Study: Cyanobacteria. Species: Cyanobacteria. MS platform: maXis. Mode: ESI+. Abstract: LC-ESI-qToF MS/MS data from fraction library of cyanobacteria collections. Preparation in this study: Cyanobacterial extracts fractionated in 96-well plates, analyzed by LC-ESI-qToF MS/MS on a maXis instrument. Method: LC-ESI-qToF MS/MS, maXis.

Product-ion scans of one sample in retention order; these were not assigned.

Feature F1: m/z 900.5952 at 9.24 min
618.3722 <999> / 619.3775 <324> / 632.3888 <241> / 633.3992 <138> / 210.1465 <109> / 491.2773 <92> / 395.2529 <84> / 226.9496 <78> / 278.1356 <77> / 211.1514 <56> / 378.1874 <55> / 634.3874 <55> / 620.3829 <51> / 236.1286 <50> / 632.4874 <49> / 114.0531 <48> / 559.7186 <48> / 618.2627 <47> / 657.2774 <47> / 234.1465 <42> / 250.1370 <42> / 476.2765 <42> / 614.3840 <42> / 334.3076 <41> / 363.1758 <41> / 856.7394 <41> / 878.6008 <39> / 264.1176 <38> / 371.9343 <38> / 396.2437 <38> / 200.1618 <37> / 261.1244 <37> / 522.6235 <37> / 635.4089 <37> / 736.5038 <37> / 229.1538 <37>

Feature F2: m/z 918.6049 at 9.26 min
632.3882 <999> / 918.5976 <538> / 844.5268 <445> / 633.3896 <207> / 378.1880 <142> / 846.5307 <116> / 916.5905 <109> / 226.9521 <106> / 156.1324 <96> / 634.4012 <96> / 845.5321 <90> / 363.1919 <82> / 676.4100 <82> / 223.0541 <80> / 689.4067 <77> / 690.4216 <77> / 825.8251 <77> / 630.3766 <76> / 900.7234 <72> / 634.3392 <69> / 621.3914 <68> / 402.3355 <66> / 475.2837 <64> / 236.0859 <62> / 887.7073 <62> / 850.8199 <61> / 252.1487 <60> / 603.1420 <60> / 790.0194 <60> / 210.1486 <58> / 549.3687 <58> / 235.1422 <57> / 395.2533 <57> / 704.3971 <57> / 234.1476 <56> / 888.4961 <56>

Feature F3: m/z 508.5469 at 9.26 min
508.5437 <999> / 256.2620 <126> / 257.2829 <113> / 506.3303 <102> / 338.3437 <100> / 200.2035 <93> / 226.9507 <91> / 371.1667 <87> / 256.3026 <82> / 229.0206 <80> / 288.9190 <80> / 414.7767 <80> / 354.3748 <78> / 506.5536 <74>

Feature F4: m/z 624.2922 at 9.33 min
624.2867 <999> / 545.2527 <656> / 546.2551 <449> / 535.2665 <332> / 605.2710 <328> / 226.9555 <256> / 509.3027 <245> / 453.2173 <230> / 621.3511 <226> / 529.2956 <222> / 573.2457 <207> / 574.2507 <196> / 473.2272 <189> / 326.1655 <185> / 475.2201 <185> / 503.2047 <173> / 565.2603 <173> / 530.2301 <170> / 476.2670 <166> / 477.8125 <162> / 178.1250 <158> / 477.2223 <158> / 316.1538 <155> / 503.2477 <155> / 520.3770 <151> / 363.8253 <147> / 500.2090 <147> / 379.8282 <143> / 444.7701 <143> / 258.0933 <139> / 310.1664 <139> / 318.2346 <139> / 508.3102 <139> / 542.2400 <139> / 554.7981 <139> / 320.8674 <136>

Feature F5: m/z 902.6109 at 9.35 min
632.3862 <999> / 633.3882 <406> / 902.6033 <373> / 634.3885 <136> / 618.3768 <95> / 505.2836 <76> / 260.1282 <61> / 278.1356 <61> / 395.2458 <59> / 900.5812 <59> / 378.1894 <54> / 210.1475 <48> / 619.3745 <39> / 487.2791 <38> / 236.0873 <34> / 635.3800 <33> / 261.1327 <30> / 211.1524 <28> / 363.1790 <25> / 493.2477 <23> / 226.9549 <21> / 490.2887 <21> / 268.1530 <21> / 234.1444 <21> / 380.2026 <20> / 648.3760 <20> / 250.1407 <19> / 193.0589 <18> / 218.9295 <18> / 167.0915 <17> / 588.3923 <17> / 323.2061 <17> / 506.2874 <16> / 355.2546 <16> / 362.1868 <16> / 393.2372 <16>

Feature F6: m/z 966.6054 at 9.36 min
632.3865 <999> / 966.6065 <233> / 633.3872 <228> / 635.4278 <92> / 634.3940 <77> / 235.1573 <74> / 210.1397 <67> / 458.4691 <61> / 395.2517 <59> / 323.2387 <54> / 218.0939 <53> / 211.1459 <52> / 234.1481 <50> / 156.1398 <49> / 831.6457 <49> / 377.2310 <48> / 505.2834 <48> / 301.2024 <47> / 345.1797 <47> / 506.2448 <47> / 607.8676 <47> / 873.0788 <44> / 420.8843 <43> / 532.3398 <43> / 921.7343 <43> / 964.5874 <43> / 141.0538 <42> / 259.1301 <42> / 268.1427 <42> / 648.3705 <42> / 678.3519 <42> / 169.1004 <41> / 363.1864 <41> / 378.1840 <41> / 278.1414 <38> / 487.2774 <38>

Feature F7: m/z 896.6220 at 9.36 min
210.1485 <999> / 632.3863 <530> / 401.2641 <155> / 610.4074 <94> / 211.1517 <89> / 687.4786 <70> / 395.2497 <69> / 402.2704 <67> / 505.2896 <58> / 896.6205 <53> / 166.0858 <49> / 403.2739 <47> / 268.1476 <44> / 234.1470 <43> / 329.2412 <42> / 328.1705 <40> / 633.4018 <40> / 212.1560 <36> / 648.3685 <34> / 228.1719 <33> / 298.1625 <32> / 196.1461 <30> / 612.4048 <30> / 278.1345 <30> / 184.1350 <27> / 226.9480 <27> / 297.9882 <26> / 141.0554 <25> / 363.1901 <24> / 490.2885 <24> / 596.3741 <24> / 611.4069 <23> / 156.1389 <23> / 362.9372 <23> / 519.3306 <23> / 211.2459 <22>

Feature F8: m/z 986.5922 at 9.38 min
632.3892 <999> / 633.3896 <550> / 918.6036 <387> / 919.6008 <202> / 634.3927 <154> / 550.3750 <114> / 942.6490 <86> / 350.1602 <77> / 552.3901 <77> / 573.3662 <77> / 491.2885 <75> / 572.3658 <75> / 362.9223 <72> / 448.3029 <72> / 466.5378 <72> / 515.2276 <72> / 942.7040 <72> / 673.4105 <70> / 395.2478 <68> / 672.3940 <68> / 346.1754 <67> / 363.1873 <67> / 672.3579 <67> / 784.7452 <65> / 357.1594 <63> / 435.1725 <63> / 907.6240 <63> / 158.9603 <61> / 226.9527 <61> / 630.3646 <61> / 922.5931 <58> / 920.5939 <54>

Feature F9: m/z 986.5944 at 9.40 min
632.3865 <999> / 918.6033 <876> / 919.6118 <500> / 633.3879 <388> / 920.6177 <168> / 634.3950 <151> / 551.3786 <125> / 226.9534 <118> / 572.3610 <113> / 550.3843 <103> / 672.3923 <90> / 395.2527 <85> / 549.9576 <80> / 466.5272 <79> / 380.1780 <78> / 921.6008 <71> / 268.1565 <65> / 282.9264 <65> / 362.9230 <64> / 552.3875 <64> / 907.2539 <64> / 918.8428 <62> / 429.0461 <61> / 532.3688 <61> / 168.0994 <60> / 596.7570 <58> / 242.9462 <57> / 938.7013 <57> / 940.5936 <57> / 250.1400 <56> / 636.3973 <55> / 632.6522 <53> / 715.7963 <53> / 490.2867 <51> / 623.7529 <51> / 918.7170 <51>

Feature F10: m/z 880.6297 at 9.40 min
210.1487 <999> / 401.2650 <170> / 211.1505 <159> / 328.1703 <136> / 610.4220 <134> / 235.2037 <132> / 792.5347 <132> / 878.6096 <127> / 226.9505 <121> / 578.3662 <116> / 272.1554 <110> / 156.1406 <101> / 199.0678 <101> / 402.2689 <101> / 184.8956 <100> / 630.2216 <98> / 793.5370 <98> / 678.4600 <96> / 674.4767 <90> / 386.8920 <89> / 671.4832 <83> / 131.0753 <81> / 680.5068 <80> / 580.3676 <76> / 223.1526 <74> / 268.8512 <74> / 168.0943 <72> / 213.1642 <72> / 492.2957 <72> / 196.1302 <71> / 648.3221 <71> / 744.8549 <69> / 818.7896 <69> / 146.1148 <67> / 224.1647 <67> / 530.5152 <67>

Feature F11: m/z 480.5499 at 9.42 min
480.5501 <999> / 439.1310 <117> / 441.1344 <113> / 368.7126 <106> / 245.0632 <104> / 335.6731 <102> / 336.1802 <97> / 425.2161 <93> / 275.1103 <91> / 461.1843 <91> / 147.0448 <88> / 334.6602 <88> / 445.2659 <86> / 427.2314 <84> / 139.0356 <81> / 478.5395 <81> / 274.0746 <79> / 365.3499 <79> / 426.7349 <79> / 475.3275 <79> / 196.0937 <77> / 272.8339 <77> / 328.1313 <77> / 439.2972 <77> / 380.3341 <75> / 425.7293 <74> / 146.0455 <72> / 244.9759 <72> / 256.2614 <72> / 274.1241 <72> / 295.1371 <72> / 366.9033 <72> / 379.3283 <72> / 124.1109 <70> / 204.0892 <70> / 285.0189 <70>

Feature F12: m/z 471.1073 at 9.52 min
471.1049 <999> / 172.1142 <288> / 116.0523 <127> / 286.0352 <88> / 173.1217 <80> / 468.5417 <71> / 395.1712 <69> / 128.1429 <49> / 117.0535 <47> / 64.8870 <42> / 114.0529 <34> / 290.0323 <34> / 226.7643 <31> / 242.2794 <30> / 269.0401 <30> / 117.9023 <29> / 270.0247 <29> / 287.0351 <26> / 469.5523 <26> / 467.5284 <26> / 208.0803 <24> / 451.4138 <24> / 264.1300 <24> / 415.3825 <24> / 467.5595 <24> / 469.0908 <24> / 174.1063 <23> / 288.0333 <22> / 158.9652 <22> / 268.0235 <19> / 469.5075 <19>

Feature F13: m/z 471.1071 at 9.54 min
471.1059 <999> / 172.1153 <94> / 468.5435 <78> / 116.0531 <45> / 286.0359 <45> / 128.1425 <32> / 467.5397 <30> / 173.1185 <26> / 325.1755 <22> / 324.6820 <22> / 268.0208 <21> / 287.0421 <18> / 156.1377 <16> / 147.0377 <13> / 288.0328 <13> / 432.7312 <13> / 273.1136 <12> / 333.6703 <12> / 263.1317 <11> / 270.1211 <11> / 451.1527 <11> / 113.1345 <11> / 329.6728 <11> / 428.8729 <11> / 354.8580 <11> / 270.8750 <10> / 469.5402 <10> / 396.1594 <10> / 332.8134 <10> / 412.2089 <10> / 286.1055 <10> / 326.6838 <10> / 468.4234 <9> / 83.9050 <9> / 174.1225 <9>

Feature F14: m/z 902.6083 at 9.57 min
632.3872 <999> / 633.3878 <493> / 902.6042 <373> / 900.5887 <300> / 210.1480 <105> / 634.3920 <91> / 226.9517 <68> / 378.1860 <67> / 395.2467 <60> / 618.3674 <54> / 211.1509 <51> / 490.2905 <43> / 363.1891 <40> / 236.0891 <40> / 260.1268 <39> / 505.2898 <39> / 494.5591 <37> / 250.1379 <35> / 635.3417 <35> / 232.1304 <34> / 212.1498 <32> / 278.1358 <32> / 696.8514 <31> / 323.1959 <30> / 268.1492 <26> / 635.3900 <25> / 228.1629 <22> / 307.1486 <22> / 479.0573 <22> / 619.4839 <22> / 385.2115 <22> / 227.2229 <22> / 398.3134 <22> / 487.2774 <22> / 228.9603 <21> / 238.1457 <21>

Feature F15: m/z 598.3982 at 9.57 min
598.3964 <999> / 294.9350 <107> / 547.2018 <100> / 536.0293 <85> / 472.7832 <81> / 495.5767 <81> / 595.9119 <80> / 594.9289 <78> / 228.9663 <76> / 226.9507 <72> / 596.4121 <71> / 412.9114 <69> / 562.8715 <67> / 492.5507 <65> / 505.4482 <65> / 227.0730 <63> / 498.9008 <63> / 596.6402 <62> / 596.3796 <58>

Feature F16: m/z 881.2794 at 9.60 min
471.1036 <999> / 473.1027 <501> / 210.1486 <443> / 472.1068 <328> / 401.2666 <279> / 226.9512 <272> / 172.1142 <180> / 475.1015 <149> / 474.0952 <112> / 212.1657 <93> / 218.9268 <82> / 211.1570 <81> / 320.8710 <81> / 475.1450 <81> / 100.1148 <79> / 116.0532 <79> / 199.1489 <77> / 671.9246 <75> / 676.8761 <75> / 311.9194 <74> / 469.8367 <74> / 228.1571 <72> / 328.1852 <70> / 369.2552 <70> / 196.1314 <68> / 370.1316 <68> / 395.1778 <68> / 524.8320 <68> / 467.5376 <67> / 610.4024 <67> / 610.5406 <67> / 229.9674 <65> / 473.1990 <65> / 610.4669 <65> / 707.5705 <65> / 746.7787 <65>

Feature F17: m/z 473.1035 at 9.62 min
471.1035 <999> / 473.1006 <686> / 172.1155 <384> / 116.0524 <92> / 210.1149 <77> / 45.9165 <71> / 288.0305 <61> / 128.1453 <60> / 251.1257 <54> / 270.0922 <54> / 287.0349 <54> / 173.1161 <53> / 469.5432 <53> / 470.4796 <53> / 286.0444 <50> / 471.3365 <43> / 471.3029 <34>

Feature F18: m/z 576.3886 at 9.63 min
576.3848 <999> / 226.9471 <186> / 565.3914 <125> / 480.8277 <117> / 362.9092 <97> / 565.8935 <97> / 540.3328 <91> / 227.9496 <87> / 480.5528 <82> / 495.0055 <82> / 161.1307 <78> / 574.6288 <78> / 573.9019 <76> / 574.4166 <67> / 574.5577 <67> / 574.8682 <65> / 573.3920 <52>

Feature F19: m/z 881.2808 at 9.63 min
471.1014 <999> / 473.1004 <569> / 210.1456 <415> / 172.1162 <347> / 472.1041 <203> / 474.1047 <182> / 475.1043 <146> / 286.0309 <131> / 174.1260 <128> / 211.1490 <107> / 611.4094 <96> / 256.1465 <90> / 470.9459 <90> / 523.5918 <90> / 158.9628 <79> / 208.0744 <79> / 812.2914 <79> / 116.0544 <77> / 166.0898 <77> / 336.9430 <77> / 268.0256 <75> / 688.2113 <75> / 878.6420 <75> / 676.7983 <73> / 729.8248 <73> / 566.9067 <69> / 588.0749 <69> / 522.5880 <68> / 677.0364 <68> / 691.4680 <68> / 328.1743 <66> / 546.7780 <66> / 401.2663 <64> / 226.9577 <62> / 610.4028 <62> / 651.8759 <62>

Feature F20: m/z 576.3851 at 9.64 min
576.3767 <999> / 574.3922 <105> / 483.1647 <98> / 574.4536 <81> / 226.9488 <79> / 158.9639 <71> / 510.3502 <70> / 573.9125 <67> / 188.1022 <65> / 439.2460 <65> / 541.7625 <65> / 565.9112 <65> / 243.1346 <63> / 308.8843 <62> / 352.0206 <62> / 515.9001 <62> / 292.1895 <55> / 302.9941 <55> / 573.3965 <55>

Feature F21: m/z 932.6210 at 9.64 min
646.4017 <999> / 932.6117 <396> / 647.4012 <392> / 522.5942 <125> / 519.2980 <120> / 648.3774 <119> / 505.2866 <91> / 843.5802 <76> / 278.1319 <73> / 182.1207 <71> / 447.2704 <71> / 516.3477 <70> / 534.3941 <69> / 226.9569 <67> / 431.3026 <66> / 633.3963 <64> / 521.3209 <63> / 574.4084 <63> / 520.3080 <62> / 650.8806 <60> / 695.4397 <59> / 857.6275 <59> / 250.1095 <57> / 260.1241 <57> / 292.1521 <57> / 357.1776 <57> / 616.9594 <57> / 632.3877 <57> / 158.9626 <56> / 620.4049 <55> / 795.1486 <55> / 547.4103 <53> / 592.8426 <53> / 660.2734 <53> / 363.2327 <52> / 377.2022 <52>

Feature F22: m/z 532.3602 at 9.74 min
532.3580 <999> / 530.5300 <749> / 226.9518 <139> / 477.3824 <110> / 529.3867 <94> / 465.2172 <93> / 448.3625 <77> / 221.1472 <75> / 521.3644 <75> / 180.0963 <72> / 530.4461 <70> / 298.8794 <69> / 395.2197 <69> / 399.2003 <69> / 496.8277 <69> / 522.3772 <67> / 336.9142 <65> / 397.2184 <65> / 530.2821 <65> / 66.0724 <63> / 530.3731 <63> / 362.9343 <62> / 521.8679 <62>

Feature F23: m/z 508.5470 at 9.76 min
508.5477 <999> / 397.2354 <88> / 270.3144 <62> / 226.9523 <60> / 256.2600 <60> / 285.2942 <56> / 284.2944 <53> / 373.2148 <38> / 252.8771 <37> / 331.9432 <36> / 352.3512 <35> / 428.2928 <35> / 316.2010 <35> / 254.1383 <32> / 439.4695 <32> / 504.9091 <32> / 354.3715 <31> / 471.4359 <31> / 506.5741 <31> / 459.1875 <30> / 506.1620 <30> / 116.0536 <29> / 308.8929 <29> / 506.3278 <29> / 151.1058 <28> / 423.3111 <28> / 254.2938 <28> / 258.9615 <28> / 283.2986 <28> / 371.1636 <28> / 376.8796 <28> / 387.8152 <28> / 429.7893 <28> / 257.2665 <24> / 306.8970 <24>

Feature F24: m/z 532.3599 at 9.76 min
532.3610 <999> / 530.5285 <433> / 465.2209 <118> / 226.9899 <112> / 526.2341 <106> / 529.3066 <92> / 276.1651 <82> / 389.3099 <80> / 491.2638 <80> / 522.6743 <78> / 166.0930 <74> / 305.2622 <74> / 421.2293 <74> / 475.1857 <74> / 362.9161 <70> / 529.8939 <68> / 529.3596 <64> / 530.3762 <64> / 329.2436 <56>

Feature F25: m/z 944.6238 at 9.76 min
632.3906 <999> / 633.3902 <328> / 944.6252 <243> / 522.5987 <209> / 634.4031 <156> / 942.5950 <146> / 506.2785 <101> / 610.4100 <90> / 278.1366 <88> / 396.2482 <84> / 329.2403 <82> / 532.3858 <82> / 242.2678 <74> / 550.3742 <71> / 601.1078 <69> / 226.9566 <68> / 588.4150 <68> / 182.1539 <64> / 226.9446 <64> / 260.1336 <64> / 279.1399 <64> / 508.2329 <64> / 477.2749 <63> / 363.1853 <61> / 368.1635 <61> / 431.2098 <61> / 363.2271 <60> / 536.7737 <60> / 807.4969 <60> / 230.0679 <58> / 484.3054 <58> / 523.6121 <58> / 590.3720 <58> / 635.3847 <58> / 662.3857 <58> / 844.7702 <58>

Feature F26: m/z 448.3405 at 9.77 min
366.3378 <999> / 448.3401 <574> / 367.3411 <507> / 368.3351 <107> / 411.1880 <91> / 159.1191 <84> / 226.9569 <84> / 149.0698 <75> / 240.9004 <65> / 311.0690 <65> / 245.1106 <61> / 445.3342 <59> / 323.8201 <57> / 445.2805 <57> / 324.2931 <56> / 341.2360 <56> / 323.2261 <46>

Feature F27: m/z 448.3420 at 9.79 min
366.3357 <999> / 448.3392 <769> / 367.3417 <213> / 95.0739 <92> / 170.0895 <90> / 163.8531 <84> / 217.0199 <84> / 401.2348 <82> / 310.8347 <80> / 446.2870 <78> / 158.9705 <70> / 366.9986 <70> / 446.1819 <66> / 403.1906 <65> / 242.9202 <61> / 261.0178 <61> / 290.8445 <60> / 381.3033 <48> / 368.3514 <46>

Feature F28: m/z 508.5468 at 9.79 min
508.5464 <999> / 284.2931 <121> / 256.2614 <72> / 256.2933 <59> / 457.3625 <55> / 318.7924 <53> / 282.3171 <52> / 306.9013 <50> / 312.3366 <48> / 432.9254 <48> / 477.6997 <47> / 116.0511 <46> / 257.2596 <45> / 460.1718 <45> / 470.2037 <45> / 172.1149 <42> / 271.2810 <41> / 351.2115 <41> / 270.3247 <40> / 400.2785 <40> / 403.7024 <40> / 463.0711 <40> / 506.5143 <39> / 269.0239 <38> / 506.2725 <38> / 499.3435 <36> / 441.8809 <32>

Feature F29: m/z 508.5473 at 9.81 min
508.5445 <999> / 256.2622 <129> / 284.2987 <98> / 256.2945 <87> / 391.4388 <83> / 371.1661 <80> / 506.5488 <75> / 188.0978 <74> / 276.1501 <60> / 397.2408 <60> / 144.0740 <55> / 226.9465 <55> / 298.1595 <53> / 238.1114 <50> / 471.0979 <48> / 499.8427 <46> / 395.9922 <45> / 414.7609 <45> / 461.8455 <45> / 506.7411 <45> / 492.5507 <41>

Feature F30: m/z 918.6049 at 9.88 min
632.3890 <999> / 918.6035 <381> / 633.3927 <370> / 395.2546 <103> / 260.1240 <97> / 363.1866 <85> / 646.4105 <68> / 916.6042 <66> / 378.1847 <64> / 362.9347 <58> / 634.3917 <56> / 663.3945 <55> / 278.1421 <50> / 900.5886 <49> / 410.4818 <45> / 505.2838 <44> / 507.2912 <43> / 635.3986 <41> / 323.1898 <40> / 178.0882 <39> / 236.1022 <39> / 345.1624 <39> / 377.2386 <39> / 816.4946 <39> / 407.1576 <38> / 423.1796 <38> / 184.8904 <37> / 208.1066 <37> / 226.9627 <37> / 234.1429 <37> / 320.8575 <37> / 416.2032 <37> / 564.2529 <37> / 646.8496 <37> / 649.3637 <37> / 196.1248 <36>

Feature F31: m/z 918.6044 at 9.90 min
632.3890 <999> / 918.6011 <546> / 633.3975 <395> / 226.9527 <326> / 210.1486 <143> / 410.4716 <141> / 916.5912 <104> / 363.1875 <99> / 494.5679 <93> / 505.2954 <81> / 506.3007 <70> / 395.2621 <69> / 747.6025 <62> / 362.9254 <58> / 411.4781 <58> / 490.2943 <56> / 677.9816 <56> / 378.1964 <54> / 477.2747 <53> / 392.9192 <51> / 416.1954 <50> / 430.9152 <50> / 254.0906 <49> / 634.3914 <49> / 646.8361 <49> / 310.9355 <48> / 852.8123 <48> / 415.2012 <45> / 489.4566 <44> / 571.0009 <44> / 141.0473 <43> / 236.0870 <43> / 492.9016 <43> / 566.8945 <43> / 635.9163 <43> / 648.4244 <43>

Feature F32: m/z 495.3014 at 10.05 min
495.3001 <999> / 226.9510 <31> / 493.5459 <23> / 381.2926 <23> / 270.3129 <19> / 227.9501 <17> / 492.5443 <14> / 480.4446 <12> / 493.3870 <11> / 362.9282 <11> / 430.9239 <11> / 270.3380 <10> / 489.8170 <10> / 493.3117 <10> / 337.7223 <10> / 357.1375 <10> / 451.7913 <10> / 141.0471 <9> / 375.7862 <9> / 242.2812 <8> / 489.6606 <8>

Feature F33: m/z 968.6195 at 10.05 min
495.2995 <999> / 494.5656 <488> / 495.5668 <352> / 496.2998 <306> / 632.3859 <138> / 226.9523 <128> / 466.5338 <92> / 968.6133 <85> / 633.3903 <83> / 966.8892 <71> / 497.3091 <70> / 492.5491 <63> / 362.9230 <55> / 498.9055 <51> / 634.4006 <50> / 536.3350 <42> / 544.1991 <41> / 200.9508 <40> / 496.3789 <40> / 158.9638 <39> / 738.4761 <37> / 497.5115 <36> / 260.1249 <35> / 392.7608 <35> / 402.0130 <35> / 495.2268 <35> / 899.7100 <34> / 304.8340 <31> / 424.9005 <31> / 242.9183 <31> / 294.3207 <31> / 234.1457 <30> / 236.0806 <30> / 497.5781 <30> / 366.8922 <29> / 498.2753 <29>

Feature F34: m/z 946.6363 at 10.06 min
632.3857 <999> / 946.6423 <338> / 633.3931 <232> / 480.5431 <200> / 490.2917 <118> / 634.3932 <95> / 530.3502 <88> / 490.3281 <83> / 333.2747 <77> / 944.6931 <77> / 251.1546 <74> / 210.1441 <71> / 180.0643 <68> / 361.1875 <68> / 495.3120 <68> / 596.8055 <68> / 332.8134 <67> / 518.3051 <65> / 260.1234 <64> / 363.9208 <64> / 887.1219 <64> / 138.0538 <62> / 430.9064 <62> / 585.6266 <62> / 254.2869 <61> / 614.4033 <61> / 378.1726 <59> / 481.1298 <58> / 630.3964 <58> / 846.6959 <58> / 278.1360 <56> / 333.2493 <56> / 473.3115 <56> / 847.3099 <56> / 337.8466 <55> / 372.1375 <55>

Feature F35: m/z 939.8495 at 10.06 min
466.5335 <999> / 467.5393 <427> / 468.5402 <112> / 495.3091 <99> / 226.9497 <71> / 632.3864 <65> / 702.4192 <62> / 491.2868 <60> / 494.8426 <60> / 939.8616 <59> / 283.2646 <53> / 388.4457 <53> / 616.3881 <53> / 362.9154 <50> / 468.4149 <50> / 353.1766 <48> / 498.3242 <48> / 403.0272 <47> / 529.2781 <46> / 332.8170 <45> / 430.9108 <45> / 431.3454 <45> / 232.1188 <44> / 362.9419 <44> / 421.8128 <44> / 466.2979 <43> / 634.8969 <43> / 243.9306 <41> / 591.6627 <41> / 872.8577 <41> / 882.2381 <41> / 319.1447 <40> / 431.1753 <40> / 562.2213 <40> / 877.6154 <40> / 401.2631 <39>

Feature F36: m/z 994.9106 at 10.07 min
522.5966 <999> / 523.6003 <405> / 994.8991 <107> / 524.6021 <104> / 226.9515 <51> / 632.3822 <43> / 566.8741 <36> / 417.2491 <33> / 210.1468 <32> / 313.1743 <28> / 702.0334 <25> / 454.9183 <23> / 570.1865 <23> / 481.5659 <22> / 635.8846 <22> / 495.1565 <22> / 735.5306 <22> / 522.4498 <21> / 521.3040 <21> / 529.3575 <21> / 473.3033 <20> / 484.5887 <20> / 516.6837 <20> / 141.0517 <20> / 216.9202 <20> / 483.5524 <20> / 527.4899 <20> / 395.2493 <19> / 564.2991 <19> / 757.4611 <19> / 518.3737 <19> / 760.4987 <19> / 524.3282 <18> / 525.6196 <18> / 495.2869 <17> / 519.3910 <16>

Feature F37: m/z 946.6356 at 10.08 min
632.3863 <999> / 633.3918 <596> / 946.6289 <448> / 522.5923 <156> / 480.5488 <146> / 226.9494 <129> / 634.4068 <129> / 577.2990 <128> / 363.1841 <113> / 635.3944 <106> / 278.1490 <105> / 505.3083 <100> / 210.1535 <93> / 944.6909 <91> / 232.1264 <90> / 577.1320 <90> / 51.0394 <83> / 923.2271 <81> / 677.8193 <76> / 219.1717 <75> / 378.1852 <75> / 631.9859 <75> / 888.7343 <75> / 645.3197 <73> / 451.3857 <71> / 211.1492 <70> / 467.5533 <68> / 301.0233 <66> / 497.2999 <66> / 444.8586 <65> / 487.2810 <65> / 659.9017 <65> / 477.2691 <63> / 518.9346 <63> / 541.8054 <63> / 614.3829 <63>

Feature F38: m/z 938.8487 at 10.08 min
466.5312 <999> / 467.5418 <164> / 226.9517 <122> / 617.3959 <111> / 512.2866 <105> / 362.9302 <102> / 158.9660 <96> / 452.3766 <90> / 513.3549 <82> / 184.1249 <79> / 490.8301 <79> / 410.4566 <73> / 643.2938 <71> / 467.2349 <67> / 633.4077 <67> / 161.0511 <65> / 294.9388 <65> / 308.8885 <63> / 522.6090 <63> / 643.3292 <63> / 590.2397 <60> / 206.0583 <57> / 312.1748 <57> / 469.3410 <57> / 508.6173 <57> / 509.5469 <57> / 609.8035 <57> / 734.8290 <57> / 379.9177 <56> / 430.9062 <56> / 450.1256 <56> / 451.3663 <56> / 466.3275 <56> / 507.4061 <56> / 826.8728 <56> / 336.9360 <54>

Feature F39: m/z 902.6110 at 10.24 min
902.6043 <999> / 616.3906 <730> / 617.3940 <266> / 632.3864 <219> / 262.1404 <113> / 489.2891 <94> / 490.2951 <85> / 158.9616 <67> / 633.3928 <60> / 226.9512 <58> / 362.1937 <55> / 702.8691 <51> / 498.9006 <47> / 519.3453 <46> / 363.2046 <45> / 362.9219 <45> / 395.2505 <43> / 770.8562 <43> / 263.1421 <42> / 627.8594 <41> / 828.5251 <38> / 278.1329 <35> / 505.2773 <35> / 616.5388 <33> / 227.9587 <33> / 618.3898 <32> / 634.4081 <32> / 310.1769 <31> / 566.8975 <30> / 635.3996 <30> / 764.8405 <29> / 900.5779 <29> / 172.1253 <28> / 522.5798 <27> / 759.6697 <27> / 449.2939 <27>

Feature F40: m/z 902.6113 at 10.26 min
902.6046 <999> / 616.3912 <716> / 617.3952 <229> / 632.3846 <119> / 262.1363 <110> / 226.9505 <107> / 362.1959 <80> / 363.2019 <68> / 489.2902 <58> / 634.8691 <54> / 770.8516 <49> / 633.3872 <48> / 828.5322 <46> / 377.2300 <45> / 158.9652 <44> / 618.3994 <39> / 363.9394 <36> / 396.2469 <36> / 463.8636 <33> / 619.3961 <32> / 377.2803 <32> / 498.9004 <32> / 634.3889 <31> / 430.9236 <30> / 101.0930 <28> / 357.1596 <27> / 490.2950 <27> / 495.3423 <26> / 509.5962 <25> / 263.1346 <24> / 617.4996 <24> / 183.0623 <23> / 233.1445 <23> / 198.1139 <23> / 660.3873 <23> / 837.3734 <23>
